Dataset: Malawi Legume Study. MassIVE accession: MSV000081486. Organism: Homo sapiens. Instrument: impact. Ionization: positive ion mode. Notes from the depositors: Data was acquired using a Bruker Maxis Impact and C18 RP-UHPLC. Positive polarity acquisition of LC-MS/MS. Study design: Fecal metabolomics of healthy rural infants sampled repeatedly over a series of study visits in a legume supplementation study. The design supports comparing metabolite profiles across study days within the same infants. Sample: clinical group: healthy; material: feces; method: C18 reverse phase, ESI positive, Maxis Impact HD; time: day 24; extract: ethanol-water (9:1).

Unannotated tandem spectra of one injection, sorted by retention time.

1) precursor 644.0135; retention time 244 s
97.0246,0.05
250.9044,0.06
311.9644,0.05
356.1565,0.04
439.1801,0.04
602.0220,0.04
603.0276,0.04
641.0065,0.14
642.0135,0.07
644.0132,1.00

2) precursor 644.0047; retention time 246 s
520.6784,0.05
534.4433,0.05
578.2875,0.04
602.0236,0.12
603.0244,0.06
622.0289,0.05
641.0023,0.16
642.0045,0.05
642.2869,0.04
644.0107,1.00

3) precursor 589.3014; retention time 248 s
333.1835,0.18
343.1643,1.00
344.1715,0.30
346.1944,0.19
406.2163,0.18
462.2002,0.19
464.2202,0.24
465.2241,0.26
587.2870,0.16
589.2943,0.58

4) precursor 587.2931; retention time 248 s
299.1343,0.26
333.1900,0.32
343.1697,1.00
344.1742,0.28
346.1888,0.28
421.2334,0.28
464.2116,0.57
465.2271,0.31
585.2764,0.27
587.2933,0.39

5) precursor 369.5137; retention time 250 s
147.1153,0.57
156.9991,0.50
288.7275,0.53
338.0012,0.51
347.0475,0.50
348.1734,0.51
348.7683,0.85
348.9986,0.93
359.0079,0.76
360.0188,1.00

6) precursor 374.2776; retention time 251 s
107.0842,0.29
145.1032,0.38
147.1150,0.39
213.1667,0.30
247.1681,0.43
337.2547,0.30
339.0027,0.40
355.2640,1.00
356.2685,0.48
374.2720,0.35

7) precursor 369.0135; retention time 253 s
136.9914,0.45
162.9673,0.48
224.1039,0.53
244.1929,0.45
244.9149,0.49
246.9309,0.49
339.0027,0.56
348.7353,0.48
349.0085,1.00
353.2614,0.66

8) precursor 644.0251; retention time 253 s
177.0592,0.32
361.9641,0.32
392.3534,0.30
550.2419,0.32
602.0251,0.63
622.1753,0.24
627.6722,0.29
630.6186,0.37
641.0021,1.00
641.4841,0.25

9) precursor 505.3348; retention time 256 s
162.0970,0.05
216.9255,0.05
303.0435,0.05
338.0337,0.04
339.2312,0.04
438.0362,0.05
440.1082,0.04
469.3849,0.05
502.3861,0.04
505.3353,1.00

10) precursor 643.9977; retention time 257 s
224.1474,0.08
267.0582,0.08
351.2694,0.07
353.9585,0.08
396.9481,0.08
574.9396,0.08
580.4369,0.08
641.0002,0.23
641.5060,0.09
644.0065,1.00

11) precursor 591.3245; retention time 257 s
225.1447,0.06
301.1737,0.08
303.1641,0.11
343.1679,1.00
344.1682,0.11
345.1696,0.08
467.2330,0.16
468.2391,0.07
589.2893,0.17
591.3171,0.53

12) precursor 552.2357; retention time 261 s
395.2298,0.51
413.1894,0.20
413.2424,0.27
414.2433,0.16
431.2440,0.42
493.1916,0.19
509.1896,0.13
511.1998,0.40
529.2181,1.00
530.2163,0.24

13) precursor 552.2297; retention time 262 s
395.2260,0.33
413.2345,0.33
431.2492,0.25
432.2523,0.21
493.1941,0.38
494.1971,0.20
511.2058,0.37
529.2108,1.00
530.2176,0.42
531.2173,0.18

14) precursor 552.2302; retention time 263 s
395.2263,0.20
413.2389,0.40
414.2436,0.19
431.2470,0.22
493.1940,0.20
494.1991,0.09
511.2072,0.26
529.2143,1.00
530.2185,0.19
531.2252,0.10

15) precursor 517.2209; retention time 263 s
99.9884,0.06
142.9382,1.00
150.1407,0.07
160.9499,0.23
163.0334,0.08
269.1176,0.06
369.7820,0.10
495.3037,0.08
497.0067,0.07
517.2211,0.27

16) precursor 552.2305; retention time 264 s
395.2245,0.20
413.2391,0.43
414.2339,0.12
431.2501,0.28
493.1943,0.33
511.2009,0.21
512.1962,0.06
529.2150,1.00
530.2233,0.22
531.2096,0.09

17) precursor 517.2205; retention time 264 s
142.9391,1.00
162.1090,0.08
175.1223,0.08
177.0491,0.08
237.1646,0.09
270.0724,0.08
412.0761,0.09
481.2869,0.08
484.0151,0.08
517.2242,0.67

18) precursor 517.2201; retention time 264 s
130.9978,0.07
135.1120,0.07
142.9380,1.00
206.9382,0.07
356.8821,0.08
454.1921,0.07
497.2677,0.07
501.3253,0.08
515.3827,0.08
517.2178,0.76

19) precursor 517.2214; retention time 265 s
135.1193,0.05
142.9395,1.00
177.0139,0.05
189.1660,0.05
347.1836,0.05
357.2868,0.13
392.1016,0.05
419.2955,0.05
507.7761,0.05
517.2183,0.50

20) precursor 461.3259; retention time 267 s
169.0514,0.06
216.1117,0.06
225.1342,0.04
241.1483,0.05
251.1810,0.05
440.6852,0.05
449.8119,0.04
456.1783,0.04
458.3103,0.08
461.3221,1.00

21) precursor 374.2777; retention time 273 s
159.1169,0.07
199.1479,0.06
213.1635,0.07
239.1806,0.08
245.1541,0.09
254.2040,0.07
337.2529,0.06
355.2635,1.00
356.2669,0.27
374.2778,0.09

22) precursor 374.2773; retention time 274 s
159.1167,0.07
199.1497,0.06
213.1625,0.06
239.1809,0.07
245.1539,0.07
254.2037,0.08
337.2531,0.08
355.2637,1.00
356.2672,0.28
374.2765,0.08

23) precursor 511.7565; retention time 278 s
261.0338,0.07
279.0443,0.13
280.0638,0.08
481.0856,0.16
482.0882,0.08
491.2365,0.14
500.2466,1.00
500.7513,0.41
501.2451,0.21
502.2410,0.07

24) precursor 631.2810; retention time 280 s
180.0988,0.20
222.0411,0.08
240.0546,0.12
329.1098,0.08
347.1298,0.51
365.1409,0.50
400.1370,0.12
401.1348,0.12
629.2663,0.17
631.2823,1.00

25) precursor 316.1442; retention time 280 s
124.0765,0.09
149.0598,0.25
166.0875,0.06
180.1020,1.00
181.1059,0.08
222.0416,0.20
224.0634,0.09
240.0534,0.16
258.0674,0.11
303.1700,0.28

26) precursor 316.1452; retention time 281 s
124.0742,0.16
149.0603,0.34
178.0553,0.13
180.1035,1.00
181.1187,0.12
222.0456,0.22
247.1820,0.11
258.0576,0.22
303.1665,0.49
304.1743,0.16

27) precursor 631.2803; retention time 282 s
222.0425,0.14
303.1663,0.09
329.1140,0.14
347.1293,0.27
365.1399,0.26
366.1431,0.10
383.1325,0.08
506.1901,0.09
508.2034,0.11
631.2800,1.00

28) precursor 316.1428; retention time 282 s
134.0889,0.18
149.0590,0.51
180.1040,1.00
181.1043,0.20
196.0668,0.23
255.1612,0.16
258.0672,0.14
275.1601,0.14
303.1674,0.34
304.1768,0.20

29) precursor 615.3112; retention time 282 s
202.0842,0.25
303.1750,0.14
313.1494,0.74
383.3323,0.20
413.2415,0.35
493.1906,0.19
501.0493,0.14
511.2025,0.45
529.2125,0.18
615.3121,1.00

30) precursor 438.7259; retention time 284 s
195.0138,0.09
227.1828,0.10
261.0232,0.10
279.0387,0.26
335.0274,0.39
336.0336,0.11
353.0379,0.10
427.2172,1.00
427.7185,0.66
428.2288,0.20

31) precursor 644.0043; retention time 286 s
126.0496,0.04
214.9107,0.04
247.0856,0.04
577.1533,0.04
599.1976,0.05
602.0197,0.06
603.3286,0.04
640.9993,0.10
641.5010,0.11
644.0120,1.00

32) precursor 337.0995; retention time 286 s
85.0229,0.54
116.0022,0.44
124.9922,0.44
206.9983,0.46
214.0763,0.52
220.9881,0.78
221.1298,0.51
222.0557,0.76
303.1710,1.00
304.1754,0.56

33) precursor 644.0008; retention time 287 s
120.0716,0.31
280.9383,0.33
287.9489,0.31
332.1609,0.36
432.1583,0.32
495.2739,0.36
578.7557,0.32
602.0178,0.52
641.0103,1.00
642.3528,0.63

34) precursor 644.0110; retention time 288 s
136.9802,0.03
138.9864,0.03
205.9427,0.04
247.9368,0.04
337.0223,0.03
602.0295,0.07
641.0012,0.11
641.5081,0.04
642.4368,0.03
644.0112,1.00

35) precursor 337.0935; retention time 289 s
151.0255,0.51
174.9428,0.40
180.1016,1.00
222.0373,0.46
289.1354,0.44
290.1324,0.44
297.8583,0.47
300.9330,0.38
305.1453,0.46
311.9218,0.40

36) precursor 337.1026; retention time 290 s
144.0932,0.04
180.1000,0.11
236.0651,0.03
258.0420,0.04
263.1664,0.04
269.0353,0.03
298.9288,0.03
321.4005,0.03
326.1695,0.03
337.1039,1.00

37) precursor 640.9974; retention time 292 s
84.0393,0.34
178.8895,0.33
185.1097,0.35
289.0576,0.34
311.9403,0.38
426.7114,0.40
436.3483,0.40
592.3184,0.36
601.0498,0.43
602.0183,1.00

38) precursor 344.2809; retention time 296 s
84.9576,0.09
85.0262,0.49
109.1024,0.16
163.0769,0.11
214.9253,0.09
229.0670,0.10
278.0261,0.09
325.2525,0.09
342.2638,0.09
344.2763,1.00

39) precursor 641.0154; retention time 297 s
235.0432,0.73
308.0207,0.82
328.9655,1.00
357.9872,0.73
373.0435,0.80
455.0835,0.73
459.8403,0.73
487.5568,0.84
558.7808,0.86
575.9910,0.75

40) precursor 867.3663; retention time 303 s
181.0873,0.09
431.5149,0.10
442.1008,0.08
453.0276,0.07
453.1679,1.00
454.1672,0.21
454.2740,0.09
455.1674,0.22
617.9241,0.08
759.0444,0.08

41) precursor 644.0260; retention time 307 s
185.9545,0.33
245.9414,0.33
335.2198,0.39
504.4135,0.32
552.2542,0.33
602.0166,0.48
617.3209,0.34
618.0600,0.33
622.0338,0.60
641.0084,1.00

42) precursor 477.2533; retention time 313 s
82.9442,0.10
413.2414,0.28
414.2416,0.13
431.2543,0.52
432.2538,0.15
449.2600,1.00
450.2575,0.53
467.2693,0.30
468.2754,0.16
477.2499,0.20

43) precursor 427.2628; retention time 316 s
139.0363,0.09
172.9566,0.08
185.0805,0.08
199.0258,0.08
216.0629,0.18
257.2079,0.09
285.2481,1.00
392.1266,0.08
394.2948,0.11
408.2493,0.16

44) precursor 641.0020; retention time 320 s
115.0734,0.58
305.9052,0.57
321.0310,0.57
337.1064,0.92
379.8057,0.64
476.9714,0.58
491.0418,0.64
536.9912,0.83
602.0178,0.85
641.0023,1.00

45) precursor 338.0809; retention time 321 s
153.1569,0.82
175.1332,0.82
210.9979,0.74
219.1440,0.71
220.9112,0.85
247.1224,0.65
264.2615,0.94
302.0912,0.65
317.1374,0.76
320.8567,1.00

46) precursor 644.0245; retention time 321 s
137.0979,0.39
165.0921,0.76
317.0541,0.53
324.6618,0.49
369.2416,0.41
537.9587,0.40
602.0203,0.53
604.5847,0.44
641.0153,1.00
641.2858,0.46

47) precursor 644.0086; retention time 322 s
87.0610,0.06
187.1428,0.09
549.0839,0.07
569.0986,0.06
573.6785,0.06
575.6481,0.06
577.0132,0.08
618.9022,0.06
641.0088,0.27
644.0093,1.00

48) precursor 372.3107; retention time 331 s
85.0252,0.11
156.1074,0.11
247.9322,0.11
339.7153,0.13
346.2788,0.11
349.0079,0.34
354.3163,0.16
360.0188,0.23
370.2966,0.25
372.3076,1.00

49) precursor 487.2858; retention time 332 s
101.0646,0.12
230.0641,0.12
299.2570,0.13
403.1791,0.12
414.0471,0.11
419.1781,0.18
431.1481,0.14
437.1902,0.11
442.1927,0.31
487.2870,1.00

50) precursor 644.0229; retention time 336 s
123.1182,0.60
172.9450,0.77
190.9433,0.52
195.9599,0.55
252.0190,0.65
521.2683,0.69
539.2791,1.00
540.2979,0.98
602.0236,0.60
627.2125,0.52

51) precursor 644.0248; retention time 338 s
154.9244,0.06
172.9402,0.07
190.9540,0.14
251.1577,0.07
539.2782,0.08
540.2736,0.08
557.2865,0.17
598.3192,0.16
641.3926,0.06
644.0158,1.00

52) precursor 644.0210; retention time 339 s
154.9329,0.62
172.9449,0.36
190.9513,0.30
208.9668,0.37
366.9791,0.29
539.2743,1.00
541.3198,0.36
557.2879,0.49
598.3116,0.41
621.3258,0.33

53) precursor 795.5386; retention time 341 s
233.1747,0.05
262.1932,0.05
264.2614,0.04
360.8473,0.05
437.9710,0.04
482.0418,0.05
497.4742,0.04
645.0831,0.06
784.4657,0.04
795.5461,1.00

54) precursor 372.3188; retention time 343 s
85.0273,1.00
144.0981,0.19
173.1309,0.20
210.9227,0.20
212.9146,0.21
247.9314,0.28
257.0102,0.19
282.2817,0.20
313.2497,0.18
354.3011,0.20

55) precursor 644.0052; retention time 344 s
539.2721,0.29
540.2816,0.12
557.2852,0.20
558.2787,0.08
580.2970,0.11
593.3005,0.08
598.3204,0.09
616.3098,0.13
641.0098,0.09
644.0078,1.00

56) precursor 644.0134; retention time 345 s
136.9242,0.31
164.9175,0.15
339.2884,0.12
539.2745,0.41
540.2834,0.28
557.2830,0.36
558.2803,0.19
598.3066,0.13
640.9931,0.12
644.0141,1.00

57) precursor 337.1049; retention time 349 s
84.0777,0.06
97.1025,0.08
179.9885,0.07
189.9951,0.06
277.9049,0.06
289.1492,0.06
314.9955,0.07
322.8604,0.05
325.6649,0.06
337.1048,1.00

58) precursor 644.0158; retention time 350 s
154.9327,0.16
188.0896,0.14
213.9686,0.12
339.2884,0.18
539.2672,0.19
557.2823,0.31
580.3055,0.16
598.3046,0.11
642.3506,0.20
644.0132,1.00

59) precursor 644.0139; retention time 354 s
121.1046,0.09
206.0371,0.09
207.0111,0.09
317.0607,0.19
556.2507,0.09
557.2860,0.19
568.0010,0.10
629.3453,0.10
641.2872,0.12
644.0074,1.00

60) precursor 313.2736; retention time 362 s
109.0941,0.59
149.0606,0.90
204.7776,1.00
266.1467,0.71
268.2932,0.59
284.2997,0.61
296.0388,0.61
296.2977,0.95
305.2190,0.78
311.2503,0.63

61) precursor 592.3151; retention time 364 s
180.1018,0.49
181.1069,0.07
273.1638,0.09
301.1549,1.00
302.1587,0.24
303.1707,0.48
304.1754,0.08
343.1660,0.12
466.2385,0.16
592.3171,0.09

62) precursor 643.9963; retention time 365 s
79.9704,0.45
281.0476,0.55
317.0604,1.00
479.6896,0.42
504.9319,0.51
600.9750,0.42
622.0185,0.40
629.3246,0.89
642.0187,0.42
642.3622,0.41

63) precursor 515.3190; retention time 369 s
86.0955,0.05
104.1058,0.11
105.1098,0.03
146.9809,0.07
313.2741,0.09
385.7164,0.03
459.2469,0.32
460.2509,0.04
513.8158,0.05
515.3202,1.00

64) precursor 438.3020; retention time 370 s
109.0667,0.07
198.0515,0.09
221.2364,0.07
227.2041,0.08
264.9376,0.08
266.2834,0.48
267.2856,0.12
284.3028,0.14
285.3081,0.10
438.2980,1.00

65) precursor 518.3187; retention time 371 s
86.0949,0.10
104.1071,0.25
146.9824,0.10
313.2742,0.07
459.2510,0.57
460.2543,0.08
515.3183,0.11
515.8109,0.05
516.3287,0.05
518.3231,1.00

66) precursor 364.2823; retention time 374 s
111.0761,0.06
115.0518,0.07
183.1013,0.08
196.0680,0.07
206.9287,0.08
258.0013,0.07
279.0444,0.09
342.0793,0.06
350.8515,0.08
364.2831,1.00

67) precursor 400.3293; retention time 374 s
85.0261,1.00
99.0429,0.12
101.0989,0.14
115.9639,0.15
133.9686,0.22
166.8706,0.14
377.0051,0.16
378.8798,0.12
397.8126,0.16
398.3251,0.14

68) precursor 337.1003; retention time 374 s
88.0380,0.94
151.0710,0.91
158.0313,0.83
193.1998,0.80
219.1806,0.86
233.0029,1.00
273.0063,0.77
275.7132,0.80
288.1561,0.86
313.1964,0.94

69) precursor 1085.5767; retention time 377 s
213.1129,0.54
231.1240,1.00
232.1286,0.08
366.2719,0.05
377.1825,0.11
383.2760,0.06
393.1779,0.22
401.2986,0.05
539.2297,0.18
759.4524,0.06

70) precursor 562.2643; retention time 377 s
154.9848,0.10
324.1915,0.12
347.2097,0.13
439.2425,0.16
455.1967,0.10
481.2298,0.11
489.2461,0.14
526.7526,0.12
559.3279,0.12
562.2685,1.00

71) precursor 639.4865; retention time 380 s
321.2101,0.18
339.2223,1.00
340.2242,0.26
341.2326,0.04
343.2170,0.03
357.2320,0.93
358.2361,0.24
375.2412,0.54
376.2473,0.08
639.4883,0.83

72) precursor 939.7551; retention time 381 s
321.2118,0.07
339.2215,0.39
340.2242,0.08
345.2392,0.08
357.2319,0.36
358.2368,0.07
375.2433,0.20
639.4885,1.00
640.4913,0.39
641.4951,0.09

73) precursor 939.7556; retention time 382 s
321.2112,0.13
339.2213,0.48
340.2292,0.11
357.2327,0.45
358.2349,0.18
375.2387,0.26
639.4886,1.00
640.4910,0.44
641.4935,0.15
642.4634,0.05

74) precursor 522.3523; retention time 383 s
104.1072,0.21
184.0421,0.03
184.0734,0.78
188.0980,0.03
229.1183,0.04
250.9624,0.04
393.6971,0.03
504.3502,0.04
519.3196,0.04
522.3577,1.00

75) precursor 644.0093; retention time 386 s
189.0944,0.09
206.9150,0.10
220.0438,0.11
336.7829,0.10
504.6725,0.13
594.1068,0.10
618.4318,0.09
641.3812,0.11
641.8628,0.09
644.0099,1.00

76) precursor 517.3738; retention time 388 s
104.1074,0.23
135.0053,0.16
227.1104,0.11
232.1599,0.09
313.2824,0.09
319.0574,0.09
448.2729,0.09
459.2439,0.12
501.0268,0.14
517.3759,1.00

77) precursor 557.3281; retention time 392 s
84.0761,0.09
277.0470,0.14
288.9138,0.11
346.8869,0.10
349.1290,0.09
369.3306,0.11
412.1193,0.10
437.1419,0.09
555.3751,0.11
557.3267,1.00

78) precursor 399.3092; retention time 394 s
85.0286,0.18
127.1137,0.08
142.0849,0.10
184.0721,0.07
299.2706,0.10
337.1229,0.13
341.2751,0.15
368.0055,0.15
378.0050,0.08
399.3116,1.00

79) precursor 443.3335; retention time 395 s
155.0100,0.20
165.0925,0.10
183.0387,0.10
191.1048,0.11
229.0404,0.11
363.1750,0.08
375.9866,0.10
419.9810,0.08
421.2992,0.11
443.3381,1.00

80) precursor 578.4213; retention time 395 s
120.0427,0.13
213.1628,0.22
253.1944,0.16
405.3546,0.34
406.3540,0.22
407.3691,0.12
423.3656,0.27
575.4125,1.00
576.4166,0.40
578.4194,0.44

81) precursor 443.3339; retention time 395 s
85.0124,0.07
135.1164,0.08
155.0160,0.09
179.1123,0.08
299.1964,0.09
409.2675,0.07
424.8247,0.08
441.2621,0.11
441.3847,0.10
443.3351,1.00

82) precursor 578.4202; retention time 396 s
120.0455,0.25
147.1177,0.15
239.1810,0.16
405.3518,0.45
406.3556,0.17
423.3625,0.20
424.3648,0.15
575.4143,1.00
576.4167,0.39
578.4187,0.62

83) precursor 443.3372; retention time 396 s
98.9922,0.06
155.0105,0.06
179.0483,0.07
218.0265,0.06
229.0460,0.07
317.2032,0.14
357.2286,0.05
401.2202,0.05
441.3674,0.06
443.3339,1.00

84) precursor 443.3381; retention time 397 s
155.0073,0.16
173.0211,0.14
183.0840,0.05
281.1922,0.06
282.2764,0.05
351.7004,0.06
383.2126,0.07
384.2457,0.07
392.8302,0.05
443.3321,1.00

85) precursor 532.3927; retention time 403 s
125.0040,0.25
133.0983,0.15
144.1036,0.15
213.9984,0.15
398.2270,0.16
456.0576,0.16
480.4528,0.19
488.7269,0.17
529.3096,0.19
532.3938,1.00

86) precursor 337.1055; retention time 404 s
154.1038,0.05
228.9794,0.05
263.2322,0.04
286.9956,0.05
289.9294,0.04
295.9760,0.04
320.3130,0.05
331.2106,0.05
334.1412,0.05
337.1040,1.00

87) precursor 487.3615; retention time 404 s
129.0514,0.03
162.1156,0.03
198.9674,0.04
283.1021,0.05
313.2709,0.10
314.2805,0.04
341.1806,0.04
387.2493,0.03
393.2299,0.05
487.3611,1.00

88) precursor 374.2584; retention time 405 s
95.0870,0.11
131.0008,0.08
149.0069,0.05
151.1463,0.05
167.0222,0.06
195.1226,0.04
243.1524,0.05
263.2378,0.10
337.2041,0.42
374.2599,1.00

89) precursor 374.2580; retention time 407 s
81.0720,0.17
95.0865,0.28
167.0173,0.20
263.2362,0.23
267.1758,0.19
276.9867,0.19
297.0053,0.19
317.1790,0.20
365.2017,0.17
374.2629,1.00

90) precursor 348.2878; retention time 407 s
150.1413,0.06
197.0288,0.06
209.0117,0.06
246.9233,0.07
285.1720,0.13
303.1874,0.17
304.0381,0.09
304.1850,0.14
327.9533,0.07
348.2865,1.00

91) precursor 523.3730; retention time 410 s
124.9979,0.06
184.0744,0.59
185.0792,0.05
258.1071,0.03
273.1809,1.00
274.1881,0.05
341.3082,0.09
517.4103,0.02
520.2717,0.04
523.3704,0.41

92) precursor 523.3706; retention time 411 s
88.0388,0.07
104.1050,0.10
124.9982,0.07
184.0747,0.82
185.0723,0.07
273.1795,1.00
274.1845,0.08
341.3034,0.15
520.2668,0.11
523.3681,0.44

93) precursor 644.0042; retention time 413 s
140.0755,0.10
220.9548,0.08
252.9754,0.08
317.0663,0.10
431.1216,0.09
472.5697,0.11
485.7760,0.08
597.7355,0.09
605.0743,0.09
644.0051,1.00

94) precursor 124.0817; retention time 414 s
84.9530,1.00
84.9672,0.85
113.9625,0.81
115.9681,0.77
116.9659,0.85

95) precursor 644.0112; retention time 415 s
89.0600,0.10
181.0593,0.06
239.1031,0.07
370.0057,0.07
405.3257,0.08
476.3105,0.07
478.3213,0.08
619.9726,0.07
641.4028,0.07
644.0132,1.00

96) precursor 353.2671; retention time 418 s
80.9478,0.08
83.0835,0.10
121.1044,0.09
139.1060,0.09
156.1392,0.10
161.0973,0.08
331.3077,0.14
333.3219,0.10
335.3055,0.09
353.2653,1.00

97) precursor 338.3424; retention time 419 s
83.0787,0.42
97.0634,0.52
114.0940,0.53
160.0378,0.47
302.1691,0.43
303.1743,0.57
311.1891,1.00
320.1518,0.43
321.2850,0.75
338.3402,0.48

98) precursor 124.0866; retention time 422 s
124.0645,0.04
124.0870,1.00

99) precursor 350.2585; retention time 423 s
151.0953,0.12
187.2319,0.09
223.0487,0.09
231.1440,0.19
237.1553,0.11
313.2747,0.11
330.9460,0.09
331.2168,0.10
332.2247,0.14
350.2552,1.00

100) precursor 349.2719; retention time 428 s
103.9864,0.03
150.0336,0.04
151.0973,0.04
177.0458,0.04
303.1691,0.03
307.2602,0.04
309.7272,0.05
341.7473,0.03
343.2131,0.04
349.2700,1.00
